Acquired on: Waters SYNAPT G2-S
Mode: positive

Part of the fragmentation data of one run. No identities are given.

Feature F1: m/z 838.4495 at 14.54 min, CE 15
129.103=100,810.768=93,101.002=87,129.919=85,128.006=84,103.083=62,110.071=62,364.904=60,672.848=59,186.234=55,441.935=55,729.013=55,801.231=52,114.013=51,804.233=48,795.641=48,786.108=47,120.082=47,145.152=46,804.618=46,763.518=45,140.075=45

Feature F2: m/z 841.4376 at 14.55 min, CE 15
110.072=100,832.069=93,763.659=72,798.235=72,129.102=68,760.646=67,817.373=62,795.883=60,836.166=58,838.281=57,837.993=56,706.494=56,791.134=56,749.853=55,748.623=54,136.075=54,682.932=53,120.081=52,807.557=52,599.320=52,738.217=52,796.935=50

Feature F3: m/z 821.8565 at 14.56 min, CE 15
808.672=100,136.076=76,120.081=72,110.073=71,811.924=69,129.105=66,752.131=62,814.955=56,769.971=51,745.696=47,751.202=44,714.955=42,794.173=40,169.097=40,725.712=40,806.097=38,656.361=37,729.983=37,197.129=36,801.539=36,810.652=35,199.070=34

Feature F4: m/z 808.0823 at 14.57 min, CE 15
129.103=100,797.788=55,136.076=51,674.760=44,746.185=41,808.093=39,784.644=37,796.245=37,801.131=37,110.070=36,791.100=34,734.726=33,776.071=31,692.331=31,759.437=31,555.299=30,629.304=30,705.280=30,768.565=30,784.559=29,759.557=29,775.235=28

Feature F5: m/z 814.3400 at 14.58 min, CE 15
795.447=100,129.103=88,787.375=62,120.084=60,739.124=54,110.072=53,802.643=53,747.965=51,670.346=47,811.264=46,101.071=44,791.251=43,643.796=41,747.977=40,812.726=38,809.937=38,207.118=38,727.698=37,697.954=37,810.682=36,750.124=36,120.079=35

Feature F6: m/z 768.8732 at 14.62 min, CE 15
136.077=100,110.072=75,713.838=67,765.728=65,765.926=64,251.152=57,129.104=54,728.863=41,760.854=41,656.692=40,720.754=39,747.647=38,685.345=37,538.273=37,695.127=35,767.348=35,104.056=34,711.523=33,744.642=33,728.013=32,572.282=31,680.436=31

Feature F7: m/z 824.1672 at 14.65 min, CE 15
129.101=100,136.075=87,706.175=77,110.072=76,782.387=63,799.413=61,120.081=57,796.108=56,796.708=56,787.031=56,816.164=56,768.035=54,796.359=54,643.914=52,783.174=51,728.347=50,797.403=50,769.683=49,777.436=48,418.214=47,735.254=47,130.051=46

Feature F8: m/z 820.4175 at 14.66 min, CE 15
136.077=100,129.104=62,120.081=57,110.070=54,745.381=40,820.406=39,185.089=37,804.533=36,775.533=35,129.099=35,347.174=32,692.978=31,813.625=30,732.411=28,630.141=27,750.402=27,778.398=26,794.933=26,679.633=26,704.496=26,753.512=26,726.332=26

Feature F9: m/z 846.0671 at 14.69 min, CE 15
120.080=100,129.103=86,815.350=62,843.515=59,110.071=58,828.085=55,803.074=54,788.260=53,800.865=52,801.175=52,817.826=46,840.310=39,712.341=39,768.642=38,136.076=37,686.614=36,798.248=35,838.647=35,289.737=33,745.917=32,762.475=31,831.420=31

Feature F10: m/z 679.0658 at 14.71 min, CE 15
129.104=100,655.933=52,656.159=46,120.082=43,677.161=41,652.152=34,424.215=31,612.284=30,612.308=29,648.569=29,655.739=29,253.094=28,676.359=27,638.938=26,580.827=25,655.560=25,661.544=25,209.093=24,635.512=24,356.192=23,599.853=23,635.125=23

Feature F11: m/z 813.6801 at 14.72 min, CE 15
129.103=100,110.073=88,120.080=85,772.812=60,689.886=58,693.864=53,169.096=48,766.992=46,778.807=45,226.116=39,807.373=39,797.398=38,791.644=38,206.225=37,773.815=37,732.174=36,744.001=36,638.995=36,744.941=35,756.098=35,802.362=34,803.852=34

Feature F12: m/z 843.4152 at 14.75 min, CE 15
129.103=100,226.118=69,805.020=66,418.357=66,835.595=63,652.151=61,810.234=61,809.417=59,764.908=56,722.871=56,810.962=52,810.984=50,772.058=50,805.922=50,835.560=48,429.278=48,409.271=48,146.991=46,281.827=44,820.710=44,825.495=41,110.072=41

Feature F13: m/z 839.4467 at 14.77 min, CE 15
129.101=100,837.121=71,136.076=64,836.435=53,823.530=50,837.178=50,759.894=48,823.235=47,729.390=45,817.284=45,646.706=44,120.082=43,828.708=40,110.073=39,767.879=39,664.501=39,680.602=38,690.008=37,155.122=37,553.288=36,627.811=36,763.405=36

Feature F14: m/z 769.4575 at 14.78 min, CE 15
129.104=100,695.373=74,599.318=54,141.103=47,261.129=47,708.884=41,741.527=40,765.103=40,687.175=39,661.751=39,767.744=38,156.081=38,120.080=38,694.665=37,212.105=37,728.352=37,711.937=36,240.136=36,641.424=36,752.878=36,185.095=35,755.126=35

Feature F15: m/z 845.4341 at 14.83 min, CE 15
176.913=100,196.144=83,734.170=79,616.615=73,842.678=72,316.298=66,133.029=66,331.042=64,153.810=59,829.442=59,747.319=58,110.015=55,131.830=55,799.399=54,210.091=52,818.795=52,133.169=52,834.279=51,115.924=51,169.984=50,139.952=49,829.910=49

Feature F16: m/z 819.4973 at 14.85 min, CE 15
136.075=100,129.102=97,120.081=53,808.508=51,730.370=50,770.352=46,813.866=42,807.534=42,776.358=42,816.754=41,796.016=40,528.281=40,812.242=39,791.749=39,798.404=38,804.435=38,795.394=37,814.860=36,773.590=35,806.112=35,787.255=34,777.406=34

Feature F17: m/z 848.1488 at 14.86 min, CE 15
527.154=100,347.095=95,791.244=48,792.237=44,509.152=40,689.203=36,120.081=34,791.226=34,838.089=32,845.888=29,821.693=28,764.035=27,136.078=26,671.192=25,509.137=24,642.113=23,129.101=23,791.263=23,689.220=22,826.661=21,815.541=20,826.390=19

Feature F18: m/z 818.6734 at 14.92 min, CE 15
129.102=100,110.072=99,261.788=89,810.063=78,763.502=75,120.079=59,764.407=57,136.074=57,768.618=56,789.573=56,724.368=55,778.440=51,807.266=49,735.086=46,809.428=46,806.514=44,781.577=43,753.786=41,577.029=40,226.118=39,789.136=39,732.387=37

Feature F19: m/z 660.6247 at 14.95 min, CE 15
129.102=100,166.119=61,176.189=60,112.965=53,135.027=50,153.822=49,439.194=48,187.208=46,105.880=45,415.190=45,234.859=42,635.707=39,495.268=38,166.900=38,168.903=37,437.156=37,141.168=36,231.272=36,517.925=36,327.079=35,342.791=34,551.326=34

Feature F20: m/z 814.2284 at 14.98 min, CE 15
129.103=100,120.081=77,226.117=68,785.748=56,687.189=55,801.955=53,809.839=52,758.714=51,619.811=49,782.466=49,110.071=44,759.523=43,773.178=42,778.404=41,794.402=41,789.198=40,796.426=40,601.341=40,602.531=39,770.754=37,803.625=37,393.187=37

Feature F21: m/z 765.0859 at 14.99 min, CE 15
765.089=100,129.104=27,729.896=11,753.842=10,612.377=10,120.082=10,762.090=9,110.073=9,645.341=8,746.585=8,680.823=7,595.638=7,737.073=7,746.232=7,713.404=7,655.188=7,136.079=7,721.596=6,611.354=6,751.895=6,762.576=6,227.068=6

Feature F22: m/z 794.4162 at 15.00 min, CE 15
129.102=100,769.212=99,136.078=87,120.080=73,789.906=66,780.678=66,771.401=60,226.117=58,609.638=54,634.820=51,699.619=50,787.323=49,544.098=47,778.247=45,767.896=44,770.059=44,110.074=44,516.271=44,199.105=43,129.106=43,792.789=43,777.967=42

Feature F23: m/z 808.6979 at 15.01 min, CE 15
110.073=100,805.342=76,129.102=73,756.152=59,764.913=59,226.118=51,779.914=50,529.304=50,768.052=49,770.962=49,806.153=47,571.939=46,757.396=44,533.281=42,226.154=40,766.064=40,576.548=38,126.057=38,722.049=38,739.991=38,802.919=38,796.842=37

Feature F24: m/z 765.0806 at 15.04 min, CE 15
765.088=100,765.074=24,129.105=23,757.185=22,172.809=20,158.005=18,120.080=18,184.843=15,762.576=14,129.099=13,179.934=13,763.225=13,382.701=13,554.455=13,137.107=12,353.118=12,123.048=12,136.158=12,134.081=11,289.159=10,110.071=10,526.211=10

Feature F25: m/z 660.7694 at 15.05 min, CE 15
129.102=100,234.761=53,300.356=31,383.141=28,658.839=28,495.258=28,655.947=24,439.195=23,551.332=23,658.195=22,635.735=18,136.059=18,635.313=18,439.208=17,658.338=17,607.100=16,141.101=16,356.162=15,655.750=15,638.315=15,240.139=15,120.080=15

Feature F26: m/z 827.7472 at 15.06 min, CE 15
144.065=100,120.081=60,126.056=58,825.971=56,162.077=55,145.049=49,163.060=47,129.102=46,705.483=46,810.272=45,825.132=41,714.974=38,324.125=37,822.745=36,767.243=36,678.353=35,679.557=34,824.000=34,226.120=33,127.039=33,806.589=32,769.095=31

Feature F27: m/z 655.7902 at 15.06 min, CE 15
129.102=100,644.365=62,312.115=44,640.328=43,646.681=43,130.050=42,642.898=39,406.124=37,634.836=37,512.752=35,483.113=34,169.133=32,359.120=32,357.217=29,612.390=29,637.085=29,198.127=28,167.114=28,601.328=28,130.104=27,195.112=27,526.121=27

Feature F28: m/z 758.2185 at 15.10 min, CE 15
281.050=100,341.017=42,147.066=30,221.084=29,282.050=21,415.038=19,355.069=19,207.033=18,342.017=14,266.997=12,326.964=12,283.051=9,343.015=9,416.040=8,429.084=8,341.027=7,503.097=7,149.045=7,430.089=6,327.969=5,214.256=5,129.102=5

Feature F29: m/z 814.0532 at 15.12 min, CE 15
773.524=100,110.071=89,783.139=85,129.102=75,201.124=67,120.079=66,699.361=61,810.398=56,720.200=48,788.745=46,807.018=46,812.382=45,720.593=45,600.255=41,795.256=41,775.389=41,155.083=41,685.358=41,811.968=39,779.926=38,800.063=38,704.039=37

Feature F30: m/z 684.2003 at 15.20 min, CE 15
341.017=100,429.086=50,207.032=49,342.018=47,355.069=44,266.998=42,221.084=42,281.052=31,147.065=25,400.984=23,343.016=17,324.988=16,431.082=15,430.082=12,430.092=11,222.084=11,684.199=10,282.051=10,325.982=10,356.071=9,208.033=8,402.982=7

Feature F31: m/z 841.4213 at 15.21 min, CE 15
129.103=100,831.402=55,291.718=53,661.339=49,798.261=44,813.645=42,386.204=39,689.320=39,752.035=38,802.049=38,535.006=37,708.700=37,821.769=37,782.878=36,778.387=36,824.864=35,115.088=34,824.923=32,834.449=32,681.336=31,803.387=31,799.472=31

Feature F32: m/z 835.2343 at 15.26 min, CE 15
281.051=100,355.070=96,357.066=88,221.084=65,282.052=65,283.050=52,267.001=47,147.065=46,222.085=38,358.068=38,341.016=37,356.065=36,268.001=32,223.083=31,207.033=31,356.074=29,268.997=25,835.231=23,343.014=20,148.067=17,830.418=16,431.081=16

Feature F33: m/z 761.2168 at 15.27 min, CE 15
281.050=100,283.048=73,282.052=64,147.066=49,341.017=40,221.085=35,357.064=31,343.017=26,342.020=23,505.105=19,222.086=18,223.086=16,416.035=16,431.086=15,207.035=14,149.043=12,355.072=12,326.967=11,343.008=11,417.026=11,266.998=10,208.036=10

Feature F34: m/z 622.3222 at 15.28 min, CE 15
582.645=100,129.104=92,328.198=56,585.794=50,603.992=49,226.120=47,349.197=43,561.963=43,618.248=41,534.622=41,580.308=39,314.690=38,433.229=38,520.252=38,270.110=38,205.058=37,120.084=36,125.071=35,602.260=35,323.166=34,530.229=34,587.342=32

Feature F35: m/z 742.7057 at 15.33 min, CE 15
742.699=100,129.101=68,226.121=66,673.148=62,682.973=61,644.343=51,740.628=49,742.712=48,351.915=48,737.380=46,623.948=45,686.573=45,714.376=44,643.562=43,168.832=43,695.332=41,667.191=41,209.091=40,694.013=40,599.976=39,724.382=39,701.026=39

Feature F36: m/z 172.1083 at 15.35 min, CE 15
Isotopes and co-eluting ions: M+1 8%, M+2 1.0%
116.063=100,132.068=94,160.022=83,129.071=63,155.063=54,157.007=54,153.995=51,139.030=43

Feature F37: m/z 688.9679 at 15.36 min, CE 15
682.951=100,343.015=99,654.112=96,344.020=94,667.315=78,207.032=70,129.105=66,670.710=63,339.137=62,628.943=59,268.997=58,519.312=56,433.080=55,168.065=53,654.384=53,556.644=49,559.522=49,657.767=49,686.376=45,110.073=44,610.271=43,208.105=42

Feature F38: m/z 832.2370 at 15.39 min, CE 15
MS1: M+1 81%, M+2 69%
355.069=100,281.050=82,221.085=52,356.069=38,266.999=34,341.017=28,147.066=24,207.032=23,357.068=20,282.051=19,326.965=15,415.035=14,400.985=12,832.239=12,429.087=10,342.016=9,283.048=9,222.083=8,267.999=7,149.045=5,223.082=5,416.036=5

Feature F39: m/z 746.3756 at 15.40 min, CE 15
670.992=100,624.160=98,136.074=73,734.066=69,638.784=59,693.365=58,737.001=56,651.428=53,688.391=48,653.336=45,739.424=45,120.079=44,724.770=42,579.325=41,687.875=38,725.409=38,739.361=38,666.734=37,688.428=36,567.781=35,600.293=35,642.547=35

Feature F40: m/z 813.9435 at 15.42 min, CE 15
782.354=100,812.403=78,720.399=75,717.493=68,797.386=68,184.074=60,698.492=55,129.103=53,355.072=52,643.748=52,765.103=52,751.669=51,281.052=51,766.101=49,599.958=48,415.035=47,768.780=47,119.049=46,720.382=45,734.652=43,807.435=43,789.863=42

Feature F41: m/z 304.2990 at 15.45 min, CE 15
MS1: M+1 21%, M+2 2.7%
304.299=100,212.241=54,212.234=43,266.999=22,213.241=19,250.969=15,265.019=12,262.178=11,191.095=11,113.977=10,246.156=9,208.057=8,190.109=8,263.229=8,176.072=7,147.871=6,232.135=6,180.910=6,124.035=6,186.062=6,119.140=6,148.928=6

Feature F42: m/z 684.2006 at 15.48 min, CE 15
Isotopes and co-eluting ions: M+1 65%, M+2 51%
341.018=100,429.087=37,355.071=36,221.084=30,342.018=25,207.031=24,266.998=24,147.065=23,281.051=23,430.089=20,343.018=14,324.985=11,208.031=10,268.000=8,149.044=7,431.089=7,207.038=7,400.987=7,400.978=7,222.088=6,684.199=6,357.072=5

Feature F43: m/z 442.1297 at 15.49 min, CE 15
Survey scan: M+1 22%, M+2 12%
355.063=100,357.056=17,368.097=12,341.017=12,356.068=12,339.060=8,147.065=8,384.955=8,207.033=7,400.985=7,183.156=6,160.111=6,265.021=6,148.077=5,209.044=5,183.150=5,102.054=5,203.097=5,442.128=5,148.068=5,324.982=5,239.142=5

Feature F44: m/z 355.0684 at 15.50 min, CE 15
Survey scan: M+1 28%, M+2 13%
266.999=100,250.965=47,222.938=37,250.971=27,324.991=21,326.972=19,251.968=13,252.966=12,206.999=11,285.013=9,267.996=9,268.997=9,268.002=9,252.944=9,113.006=9,282.065=8,341.020=7,266.290=7,296.912=7,322.194=7,268.976=6,254.080=6

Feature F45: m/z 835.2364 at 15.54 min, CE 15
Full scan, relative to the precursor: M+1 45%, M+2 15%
357.067=100,355.070=98,281.051=88,221.085=78,356.071=72,283.050=48,282.051=47,266.999=41,147.066=39,268.997=36,223.080=34,222.086=30,207.033=29,358.067=27,341.019=24,267.999=22,343.013=20,284.046=18,326.969=17,342.018=17,835.236=16,208.034=13

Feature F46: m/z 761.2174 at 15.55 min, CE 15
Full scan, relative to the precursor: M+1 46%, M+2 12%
283.047=100,281.051=99,282.052=80,343.016=60,341.018=50,207.033=42,147.066=34,417.032=28,284.049=26,328.963=23,221.084=21,223.080=20,222.085=19,148.068=18,149.045=18,342.018=18,505.110=17,431.082=17,208.034=16,209.029=15,223.086=14,418.032=12

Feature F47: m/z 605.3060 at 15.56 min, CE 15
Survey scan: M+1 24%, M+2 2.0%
605.314=100,605.298=81,596.791=37,548.289=36,596.809=34,551.337=33,120.082=30,597.300=23,408.210=22,576.290=21,597.818=21,547.790=18,495.265=17,493.216=16,195.094=16,414.945=16,344.669=15,554.303=14,288.211=14,416.174=14,467.219=14,574.000=13

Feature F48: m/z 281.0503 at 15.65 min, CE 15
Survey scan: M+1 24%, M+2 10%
248.988=100,265.019=64,281.052=40,205.018=39,250.966=31,249.985=24,179.004=22,191.002=22,203.000=15,202.046=15,207.028=14,208.031=14,250.986=13,222.935=13,207.035=12,206.022=11,266.018=10,252.981=10,177.958=8,176.986=8,267.015=8,250.996=8

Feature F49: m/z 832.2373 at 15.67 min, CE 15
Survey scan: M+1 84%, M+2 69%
355.069=100,281.051=91,221.084=49,266.998=38,341.017=33,356.069=31,282.052=23,207.034=23,147.066=22,357.067=19,415.036=14,832.242=12,342.017=11,400.987=10,283.048=8,326.969=7,268.000=7,222.083=6,326.961=6,149.046=5,222.088=5,429.085=4

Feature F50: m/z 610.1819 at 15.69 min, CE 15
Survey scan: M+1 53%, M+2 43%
355.068=100,267.001=60,281.051=55,356.069=41,221.086=38,400.985=31,266.995=29,147.066=25,282.048=18,222.084=18,216.788=17,357.068=16,231.041=16,269.000=13,283.046=11,326.965=10,268.002=9,149.044=9,267.994=8,401.986=8,185.040=8,223.082=7

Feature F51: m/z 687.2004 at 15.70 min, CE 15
343.017=100,341.015=52,342.020=42,357.067=41,341.022=37,432.097=30,344.015=28,221.086=26,355.063=26,268.996=25,147.067=25,267.001=25,430.090=24,207.029=23,431.078=23,281.053=23,281.045=22,324.982=21,207.034=20,209.028=19,358.074=19,221.080=17

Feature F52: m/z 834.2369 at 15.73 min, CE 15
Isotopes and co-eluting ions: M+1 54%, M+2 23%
355.069=100,281.050=88,356.071=59,221.084=53,282.051=44,357.063=42,266.999=37,341.017=35,283.049=34,207.032=26,147.066=25,342.019=22,222.084=21,267.997=21,223.083=19,343.013=18,834.234=16,357.073=15,416.034=12,429.089=12,326.967=11,148.068=9

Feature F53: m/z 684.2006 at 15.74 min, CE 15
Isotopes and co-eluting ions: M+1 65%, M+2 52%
341.017=100,429.088=54,355.070=48,221.085=43,207.032=41,266.999=38,342.019=36,343.016=26,281.051=25,430.088=22,147.067=18,356.069=14,324.984=10,400.982=8,431.082=8,684.201=6,222.083=6,208.035=6,268.002=6,282.049=5,402.981=5,149.043=4

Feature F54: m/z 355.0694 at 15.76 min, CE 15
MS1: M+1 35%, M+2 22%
266.999=100,250.966=77,141.962=18,268.003=17,268.995=16,251.972=14,324.988=12,252.959=11,326.985=10,326.963=9,178.964=8,268.973=8,273.183=8,222.932=8,341.020=8,252.968=7,223.934=7,267.993=5,222.939=5,206.994=5,268.296=5,269.267=4

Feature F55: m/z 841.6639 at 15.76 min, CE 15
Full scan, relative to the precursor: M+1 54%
841.658=100,282.051=4,666.596=4,622.345=4,816.594=4,551.490=4,839.636=3,305.335=3,281.056=3,575.497=3,126.127=3,540.495=3,703.849=3,716.966=3,195.160=3,441.310=3,493.467=3,246.993=3,267.001=3,560.430=3,839.671=3,195.114=3

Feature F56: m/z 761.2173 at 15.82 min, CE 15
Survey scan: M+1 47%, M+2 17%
283.049=100,343.014=74,282.052=65,281.049=59,147.066=55,221.083=40,342.017=35,148.067=31,281.057=30,284.045=27,341.016=27,266.997=23,417.034=22,505.105=20,761.210=18,207.036=17,222.085=16,221.088=15,328.963=15,223.082=15,504.113=14,327.963=14

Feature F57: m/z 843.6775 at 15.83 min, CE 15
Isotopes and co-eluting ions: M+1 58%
843.673=100,575.495=27,573.484=17,549.484=17,549.501=8,151.048=7,121.103=6,668.074=6,537.484=6,549.475=5,554.002=5,632.333=5,176.878=5,311.257=5,355.287=5,372.706=5,511.451=5,610.114=5,603.539=5,222.081=4,609.545=4,816.631=4

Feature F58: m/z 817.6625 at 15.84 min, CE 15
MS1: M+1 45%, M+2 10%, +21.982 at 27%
817.663=100,549.480=40,547.477=26,549.494=20,547.464=17,575.510=9,355.069=9,756.668=8,311.268=7,521.467=7,563.545=5,311.260=5,405.102=5,563.503=5,523.476=5,280.261=5,208.049=4,219.214=4,339.290=4,664.931=4,282.280=4,313.267=4

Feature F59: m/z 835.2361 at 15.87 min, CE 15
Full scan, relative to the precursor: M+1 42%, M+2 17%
355.070=100,281.051=88,221.085=84,357.068=84,563.503=72,356.070=71,266.998=48,147.066=43,283.046=40,222.086=40,341.018=34,282.050=31,358.073=30,268.996=28,267.998=24,283.053=23,343.017=21,328.964=20,223.083=18,207.029=18,537.492=17,565.512=17

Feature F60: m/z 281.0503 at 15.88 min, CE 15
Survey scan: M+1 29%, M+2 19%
248.990=100,281.052=52,265.020=49,249.990=33,205.016=23,207.030=21,190.999=21,179.003=18,250.969=14,250.987=13,201.044=12,266.018=12,192.983=11,265.013=11,202.047=11,267.015=10,266.997=8,191.004=8,267.997=8,178.961=7,206.999=7,202.998=6

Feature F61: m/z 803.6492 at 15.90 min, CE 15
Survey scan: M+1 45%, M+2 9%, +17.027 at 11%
803.650=100,132.111=25,416.428=18,535.470=13,547.469=9,109.103=7,184.074=7,535.458=6,561.486=6,355.060=5,533.460=5,507.442=5,697.351=4,281.050=4,114.894=4,119.054=4,779.650=4,470.244=3,524.423=3,266.112=3,589.518=3,642.821=3

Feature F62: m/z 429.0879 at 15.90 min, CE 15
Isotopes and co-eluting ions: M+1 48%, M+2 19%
147.065=100,311.294=41,324.987=39,341.018=34,269.988=33,341.012=28,381.729=26,326.966=24,325.983=18,342.017=15,149.044=14,326.978=13,148.069=12,207.034=12,325.329=11,375.863=9,107.086=8,327.963=8,341.003=7,191.002=7,150.047=7,312.305=6

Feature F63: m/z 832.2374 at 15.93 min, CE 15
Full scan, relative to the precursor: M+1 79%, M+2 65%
355.069=100,281.050=80,221.085=48,266.999=31,341.017=29,356.071=26,282.051=22,147.066=21,357.066=19,207.033=19,326.964=14,415.036=14,832.240=11,222.085=10,356.063=8,283.049=8,400.984=8,503.106=7,342.018=6,268.002=6,429.082=5,430.087=5
